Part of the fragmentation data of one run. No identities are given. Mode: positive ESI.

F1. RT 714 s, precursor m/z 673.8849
130.0031 22
151.1690 21
158.9818 42
200.9763 43
226.9790 100
265.9955 50
336.9703 66
430.9608 19
577.4161 26
671.0510 21

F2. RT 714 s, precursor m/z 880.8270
217.1329 100
218.1380 17
219.1364 13
226.9783 36
430.9721 17
537.9753 15
540.9485 14
605.9780 14
608.9517 16
878.6557 14

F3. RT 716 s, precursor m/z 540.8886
130.0078 29
135.0242 19
148.0268 22
158.9852 36
174.9610 17
198.0094 20
200.9818 100
226.9860 37
311.0501 17
361.3067 16

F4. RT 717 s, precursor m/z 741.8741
158.9922 30
200.9914 33
226.9958 100
266.0146 40
334.0179 24
336.9926 57
362.9939 41
364.0093 22
402.0136 35
405.0048 35

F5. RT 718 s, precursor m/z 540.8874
130.0187 23
159.0072 34
198.0210 29
201.0027 100
201.9927 18
227.0105 27
228.0012 17
266.0300 36
273.2490 16
511.0175 16

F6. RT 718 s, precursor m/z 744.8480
200.9940 25
227.0091 100
266.0305 20
271.0442 27
337.0080 24
363.0158 28
402.0392 19
470.0488 19
473.0139 41
541.0366 31

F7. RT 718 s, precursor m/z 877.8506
217.1599 33
227.0062 100
266.0297 49
334.0392 31
402.0490 44
431.0243 60
432.0275 31
473.0320 39
567.0365 32
606.0634 34

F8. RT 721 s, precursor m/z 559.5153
135.0521 38
141.0130 39
159.0287 100
217.0093 70
219.0025 40
227.0426 61
277.0438 38
347.3275 36
472.5223 40
501.6551 44

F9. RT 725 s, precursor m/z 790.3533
227.0068 100
266.0373 28
295.0114 25
363.0199 55
448.0179 35
455.0923 22
465.3274 22
522.7365 20
523.7227 25
584.0259 28

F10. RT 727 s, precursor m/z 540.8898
129.9857 25
158.9627 17
174.9415 14
198.9879 15
199.9774 17
200.9496 100
237.0600 17
267.0641 14
271.0140 15
539.2866 15

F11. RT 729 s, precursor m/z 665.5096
158.9721 34
208.9955 12
216.9359 17
226.9640 100
294.9517 16
339.3093 20
362.9492 31
422.9221 12
430.9408 31
498.9308 18

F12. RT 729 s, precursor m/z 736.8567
158.9753 41
226.9649 100
362.9482 60
430.9408 37
498.9140 22
566.9182 33
634.9184 22
665.5623 42
666.5579 40
702.9091 30

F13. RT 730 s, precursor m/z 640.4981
158.9769 53
200.9661 50
226.9615 100
244.9484 38
259.9420 39
313.2885 55
321.2519 46
383.2931 49
583.9346 39
637.6036 47

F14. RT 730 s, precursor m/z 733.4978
158.9742 15
226.9623 100
294.9643 20
362.9458 36
430.9323 27
498.9340 31
566.9150 17
665.5532 67
666.5612 37
667.5487 16

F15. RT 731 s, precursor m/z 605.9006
130.0013 27
158.9759 34
200.9723 44
226.9717 83
242.9515 18
251.1190 20
265.9871 100
336.9543 31
371.1156 20
603.5037 19

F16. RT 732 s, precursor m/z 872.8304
158.9853 27
226.9788 100
294.9773 26
362.9756 52
365.2581 18
430.9716 83
498.9691 22
566.9659 39
634.9531 20
838.9493 23

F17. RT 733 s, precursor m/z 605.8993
128.9717 16
130.0029 63
200.9750 90
224.7498 15
226.9791 59
235.1710 15
265.9968 100
266.9989 20
268.9662 15
336.9637 29

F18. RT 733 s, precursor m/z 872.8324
158.9848 25
226.9850 100
227.9896 23
266.0038 17
294.9806 14
362.9852 47
430.9803 39
498.9978 16
634.9810 23
770.9874 14

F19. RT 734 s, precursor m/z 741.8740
158.9861 32
200.9828 35
226.9865 75
242.9627 31
266.0030 100
336.9804 60
362.9848 27
402.0062 36
404.9857 29
433.3036 52

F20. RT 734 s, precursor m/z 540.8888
130.0079 32
158.9878 27
198.0080 15
200.9833 100
211.1281 19
226.9880 38
277.2183 16
307.2000 18
498.4001 18
538.6951 15

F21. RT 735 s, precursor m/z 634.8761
158.9844 20
226.9817 100
227.9837 7
294.9778 11
362.9760 7
430.9741 5

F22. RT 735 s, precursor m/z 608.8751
158.9812 26
200.9769 100
202.9807 13
226.9834 21
235.1512 14
243.9737 19
266.0002 18
363.0078 13
399.3942 15
514.9400 12

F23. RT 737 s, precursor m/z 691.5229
158.9714 31
200.9608 54
216.9304 34
226.9631 100
230.9442 27
336.9332 29
352.9154 28
623.5330 45
624.5330 27
689.5690 31

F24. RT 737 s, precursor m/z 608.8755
158.9729 18
200.9612 48
226.9632 58
265.9718 37
336.9432 100
337.9431 17
362.9435 35
404.9320 36
430.9370 26
474.9570 16

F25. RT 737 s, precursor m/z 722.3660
226.9597 100
265.9768 22
319.2708 18
362.9395 17
404.9431 18
430.9352 43
446.9231 18
447.9285 31
608.9258 18
720.6443 43

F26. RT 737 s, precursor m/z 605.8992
197.9768 40
200.9611 64
222.2000 21
226.9639 100
227.9686 20
265.9731 29
268.9453 18
295.1567 19
336.9508 26
603.5473 19

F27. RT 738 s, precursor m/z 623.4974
135.0027 21
158.9635 41
200.9528 50
216.9247 41
218.9216 39
226.9497 76
265.9582 26
336.9250 26
621.4293 29
623.5056 100

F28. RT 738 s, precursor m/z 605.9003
129.9899 26
200.9519 67
226.9513 100
265.9606 66
268.9304 18
289.1501 15
298.9341 20
310.9199 17
375.9439 15
603.5309 16

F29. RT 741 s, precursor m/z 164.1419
93.0658 9
103.0655 9
119.0808 8
120.0918 38
121.0942 17
134.1077 59
135.1160 100
136.1158 26
148.1226 23
149.1335 32

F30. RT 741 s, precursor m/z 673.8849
129.9974 40
158.9756 35
200.9664 56
226.9706 94
265.9849 100
336.9567 38
362.9625 25
430.9510 18
563.5250 21
671.4915 19

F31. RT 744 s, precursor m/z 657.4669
158.9891 21
226.9911 45
363.0016 17
377.2779 13
544.9648 13
588.6355 25
589.5916 100
590.5880 45
591.5957 27
655.6519 45

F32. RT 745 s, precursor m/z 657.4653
158.9784 28
200.9713 18
226.9733 43
265.9851 18
404.9638 12
588.5902 27
589.5342 100
590.5405 22
591.5507 29
655.6055 17

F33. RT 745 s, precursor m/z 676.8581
158.9787 40
159.0089 27
200.9716 64
226.9736 63
265.9914 30
336.9569 100
362.9688 31
404.9516 63
406.9912 23
540.9367 37

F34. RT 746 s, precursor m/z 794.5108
129.9863 39
158.9629 30
226.9526 75
318.1466 96
319.1475 29
336.9346 25
362.9259 40
522.2662 100
523.2770 60
546.4088 35

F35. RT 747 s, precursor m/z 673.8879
149.0175 20
158.9667 32
197.9756 34
200.9516 50
226.9513 100
265.9655 92
336.9297 64
362.9303 34
401.9470 28
403.9417 20

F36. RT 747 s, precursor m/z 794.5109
158.9620 36
226.9493 67
227.9483 39
265.9617 35
318.1452 100
319.1457 36
499.3588 39
522.2658 67
566.8889 25
702.8356 26

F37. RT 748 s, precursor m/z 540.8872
129.9846 28
158.9611 24
200.9501 100
226.9514 66
227.9574 19
228.9531 16
266.9448 17
287.2462 19
335.0459 17
385.0334 18

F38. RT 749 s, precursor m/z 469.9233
129.9585 19
129.9868 100
148.1459 17
158.9667 20
199.0542 14
200.9518 14
209.0664 15
226.9480 29
231.0635 15
287.9389 14

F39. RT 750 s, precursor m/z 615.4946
216.9212 12
226.9526 12
258.2270 13
277.9249 12
333.2590 12
337.2713 20
352.8940 13
360.2561 17
403.2224 14
615.5016 100

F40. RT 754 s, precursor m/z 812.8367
150.1286 100
362.9236 30
401.9330 30
430.9150 49
469.9338 28
537.9189 49
538.9008 31
540.8945 57
608.8835 30
673.8882 36

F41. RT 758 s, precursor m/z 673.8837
174.9568 15
197.9787 19
200.9648 17
225.9544 14
226.9644 100
265.9756 92
336.9493 36
362.0316 13
362.9527 14
404.9355 25

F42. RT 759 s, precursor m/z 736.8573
158.9779 18
226.9684 100
227.9700 14
362.9584 46
430.9503 86
465.2538 13
498.9528 33
634.9161 23
702.9232 15
703.9465 15

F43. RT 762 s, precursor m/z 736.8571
158.9863 28
226.9820 100
227.9858 11
362.9762 52
363.9879 13
430.9700 53
498.9717 12
566.9605 34
634.9670 14
702.9605 29

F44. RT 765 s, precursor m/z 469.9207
130.0107 100
197.1101 17
198.0112 40
199.0008 14
226.9915 20
257.1256 20
266.0104 17
272.9727 14
353.0425 20
436.3411 15

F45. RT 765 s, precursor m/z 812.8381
150.1529 100
226.9941 67
242.9733 23
362.9877 28
402.0074 28
430.9953 46
470.0008 47
498.9886 40
541.0007 45
606.0165 31

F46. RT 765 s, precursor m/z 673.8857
198.0087 20
200.9858 37
226.9915 70
266.0084 100
294.9896 20
336.9901 34
362.9863 14
402.0078 20
404.9826 14
442.0347 17

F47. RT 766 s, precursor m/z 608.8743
120.9982 17
130.0039 25
135.0230 31
200.9812 100
226.9849 38
243.9751 15
265.9972 20
267.0073 24
336.9782 15
568.0021 15

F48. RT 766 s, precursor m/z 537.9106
130.0058 100
136.0926 17
158.9846 22
198.0035 35
200.9817 90
226.9914 37
230.9520 21
265.9987 28
431.3211 19
470.7453 17

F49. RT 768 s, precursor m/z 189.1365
107.0644 15
115.0562 15
119.0806 14
131.0788 16
132.0718 17
134.1024 100
148.1181 18
149.1277 31
159.1038 26
175.1173 17

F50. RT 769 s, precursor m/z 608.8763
129.9841 17
200.9524 39
226.9467 100
243.9437 22
265.9607 60
293.9634 14
336.9263 49
362.9313 16
430.9026 17
443.9081 13

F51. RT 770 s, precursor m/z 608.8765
200.9505 94
226.9510 61
333.9485 22
336.9220 100
337.9346 23
362.9232 22
401.9471 22
404.9120 23
447.9044 31
605.8932 22

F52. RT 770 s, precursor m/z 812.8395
150.1257 89
226.9491 100
242.9265 26
265.9569 30
336.9223 26
469.9240 32
537.9012 29
540.9019 40
608.8694 45
702.8813 28

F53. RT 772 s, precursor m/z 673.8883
129.9843 19
200.9502 61
226.9471 78
228.9579 19
242.9137 18
265.9576 100
336.9208 26
362.9220 27
404.9075 18
604.5592 22

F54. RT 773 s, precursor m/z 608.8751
200.9523 39
265.9606 41
270.9753 24
336.9263 100
385.0172 22
404.9124 22
430.9120 20
472.9046 22
555.4366 19
566.3385 19

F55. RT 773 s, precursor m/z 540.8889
129.9858 14
158.9625 29
200.9499 100
226.9506 88
243.9375 15
265.9591 45
336.9240 34
379.9145 14
514.8691 14
538.6102 17

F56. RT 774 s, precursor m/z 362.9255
90.9783 76
147.1008 14
158.9653 100
159.9630 13
212.0553 16
226.9515 58
230.0627 23
233.0600 14
240.0526 36
242.0591 24

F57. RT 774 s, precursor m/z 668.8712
158.9664 14
226.9552 100
226.9906 9
228.9688 7
294.9413 22
362.9319 56
430.9213 47
498.9153 19
566.8878 19
634.8889 7

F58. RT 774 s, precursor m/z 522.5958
129.9851 77
184.9750 80
209.0807 88
226.9491 90
230.9304 96
230.9788 64
235.1351 62
298.9095 100
387.2922 69
520.5884 66

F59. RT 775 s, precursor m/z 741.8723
158.9661 45
200.9553 22
226.9552 100
265.9642 37
294.9314 24
336.9343 47
362.9380 29
404.9120 22
430.9136 30
514.8781 22

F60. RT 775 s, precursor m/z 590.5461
200.9534 98
226.9520 100
230.9304 42
246.9845 46
352.2164 44
385.2009 39
399.1274 48
456.9077 39
556.4317 41
588.5325 52

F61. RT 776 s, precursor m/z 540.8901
107.9686 16
129.9897 29
158.9686 35
197.9723 15
200.9566 100
224.0991 19
226.9542 41
230.9284 16
267.0805 16
270.9782 15

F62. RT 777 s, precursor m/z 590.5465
135.0134 35
200.9644 68
226.9625 100
227.9719 35
236.2525 33
252.2410 30
261.1532 35
277.2369 32
316.1530 38
352.9424 35

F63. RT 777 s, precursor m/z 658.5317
158.9681 27
159.9686 13
226.9597 50
227.9689 12
266.9908 11
336.9430 34
424.3056 15
472.9223 13
590.5784 100
591.5807 42

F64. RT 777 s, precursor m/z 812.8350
150.1323 100
226.9613 38
242.9380 35
362.9471 42
363.9491 30
404.9339 32
430.9318 36
472.9243 38
537.9374 39
538.2766 34

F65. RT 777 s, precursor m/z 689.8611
158.9766 25
226.9610 100
362.9406 74
401.9567 29
404.9316 20
420.9062 35
470.9583 24
488.8891 22
498.9235 21
608.9082 26

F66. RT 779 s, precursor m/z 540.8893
107.9785 15
113.9402 15
130.0104 14
158.9732 38
200.9634 100
226.9676 20
242.9373 22
243.9445 16
265.9785 21
269.0972 18

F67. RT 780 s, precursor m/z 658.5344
226.9688 36
249.0076 13
336.9521 17
343.2003 14
362.9622 33
366.9442 13
590.5960 100
591.5984 57
592.5978 17
593.6049 13

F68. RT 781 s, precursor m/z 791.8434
135.0181 17
226.9715 100
336.9556 23
362.9627 24
378.9384 15
430.9561 23
449.9080 15
498.9375 18
523.3387 23
540.9432 19

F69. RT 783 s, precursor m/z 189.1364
134.1107 100
145.0953 22
148.1342 28
149.1364 59
151.1385 14
157.0978 20
159.1154 17
160.1270 15
174.1383 12
176.1609 13

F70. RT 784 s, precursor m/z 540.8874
130.0088 11
158.9822 29
200.9791 100
201.9824 10
202.9866 14
226.9792 15
243.9771 10
294.9746 11
506.9282 10
538.6851 12

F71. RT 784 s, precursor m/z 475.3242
133.0045 39
158.9830 53
168.0984 28
200.9781 100
202.0859 25
210.1464 26
225.1367 34
274.1874 26
318.2045 33
345.2011 28

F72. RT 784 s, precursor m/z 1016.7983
226.9813 100
242.9585 20
362.9802 40
430.9672 19
472.9604 18
498.9590 18
540.9683 22
608.9641 32
676.9619 27
839.9559 19

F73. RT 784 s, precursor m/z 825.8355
158.9814 18
226.9796 100
362.9796 29
430.9699 25
472.9649 18
485.9579 13
498.9623 17
556.9408 17
634.9611 12
692.9352 17

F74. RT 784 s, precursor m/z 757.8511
158.9850 40
226.9803 100
294.9789 20
362.9759 47
420.9463 33
430.9779 19
488.9390 23
566.9602 21
608.9639 29
744.9570 20

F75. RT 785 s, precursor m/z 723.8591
158.9838 64
226.9820 100
362.9718 25
363.9882 23
430.9695 24
540.9580 40
590.6238 33
608.9606 25
676.9547 36
685.5198 23

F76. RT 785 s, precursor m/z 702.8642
158.9864 13
226.9851 100
227.9894 4
294.9840 11
362.9818 37
430.9809 24
431.9877 3
498.9840 3

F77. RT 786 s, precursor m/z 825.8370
158.9845 58
226.9856 100
294.9871 27
362.9835 24
430.9815 61
472.9633 27
566.9767 39
608.9738 24
702.9898 26
812.9779 31

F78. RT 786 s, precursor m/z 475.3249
130.0055 30
132.9907 29
200.9825 100
204.1459 24
226.9864 34
229.8930 27
234.9207 24
243.9813 30
438.3546 36
460.2618 23

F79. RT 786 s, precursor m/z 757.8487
158.9855 42
226.9859 100
336.9791 69
362.9809 33
401.9982 24
404.9792 23
420.9487 26
430.9796 68
540.9752 34
744.9745 24

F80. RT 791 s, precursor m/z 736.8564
158.9801 12
226.9750 100
294.9745 10
362.9645 51
430.9597 49
432.9666 9
498.9554 13
566.9503 27
634.9421 22
702.9486 17

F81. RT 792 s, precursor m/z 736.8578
158.9635 19
226.9503 100
227.9581 15
294.9401 16
362.9286 46
430.9163 50
431.9181 16
498.9056 31
566.8890 13
634.8846 23

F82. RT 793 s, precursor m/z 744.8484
200.9502 36
226.9519 100
336.9247 53
362.9266 54
404.9140 67
430.9211 53
472.9043 74
473.9082 25
540.8929 75
634.8604 31

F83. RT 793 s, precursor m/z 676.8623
158.9615 11
174.9345 11
200.9528 100
226.9494 59
242.9232 26
336.9287 76
362.9247 18
378.9002 15
404.9127 18
430.9150 26

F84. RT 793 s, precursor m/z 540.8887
90.9759 12
158.9646 14
174.9336 14
200.9502 100
201.9511 8
226.9486 59
242.9274 19
308.8902 9
451.1892 7
472.2451 8

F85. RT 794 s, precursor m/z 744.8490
158.9810 34
226.9785 89
242.9528 24
288.9558 17
336.9667 100
362.9712 21
404.9545 25
430.9648 23
446.9407 27
472.9541 39

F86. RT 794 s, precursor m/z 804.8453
158.9822 54
226.9765 100
242.9473 20
294.9736 22
362.9667 28
430.9679 47
534.9396 23
566.9510 19
602.9261 25
670.9132 21

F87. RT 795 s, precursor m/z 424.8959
158.9823 9
214.9423 8
220.9583 100
221.9623 19
226.9817 17
238.9668 8
242.9445 9
243.2052 9
250.9682 15
310.3445 9

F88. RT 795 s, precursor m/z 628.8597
158.9813 18
200.9716 9
220.9591 23
226.9745 16
288.9531 100
290.9506 10
356.9436 12
398.9497 7
424.9449 11
501.8898 7

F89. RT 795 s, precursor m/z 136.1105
91.0631 17
105.9421 16
106.0811 12
120.0943 32
121.1024 100
122.1069 20
122.8670 12
122.9729 13
134.1086 16

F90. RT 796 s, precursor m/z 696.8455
220.9587 17
224.9891 9
226.9784 28
278.9318 10
288.9548 100
289.9507 9
356.9597 20
418.9314 17
424.9421 33
554.9124 9

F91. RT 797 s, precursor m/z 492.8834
90.9860 12
194.9354 11
215.9211 11
220.9338 100
226.9439 16
272.9452 10
288.9198 87
394.8507 11
422.8509 12
454.8484 11

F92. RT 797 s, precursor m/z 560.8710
158.9632 38
220.9308 67
238.9402 14
288.9207 100
350.8941 16
356.8991 11
392.8773 12
401.8775 12
420.9051 12
539.8454 14

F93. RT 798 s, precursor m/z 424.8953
152.9608 16
158.9618 18
170.9280 18
188.9210 17
214.9199 40
214.9482 15
220.9315 100
232.9403 17
250.9400 24
399.8451 21

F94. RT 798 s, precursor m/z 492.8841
140.0617 16
158.9653 16
188.9186 17
220.9319 100
288.9196 36
289.9544 18
300.9107 22
354.8782 15
418.8739 15
470.1876 15

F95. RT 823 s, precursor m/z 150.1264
106.0658 4
120.0812 18
134.0954 41
135.1038 100
136.1069 16
148.1101 3
150.1268 8

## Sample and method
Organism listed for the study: Scleractinia
Acquired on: maXis
Preparation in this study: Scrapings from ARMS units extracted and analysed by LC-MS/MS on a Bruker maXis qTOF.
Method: maXis qTOF LC-MS
Setting: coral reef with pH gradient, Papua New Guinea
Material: ARMS unit scrapings
Study: Papua New Guinea pH gradient ARMS
Keywords: marine, coral, ARMS
Accession: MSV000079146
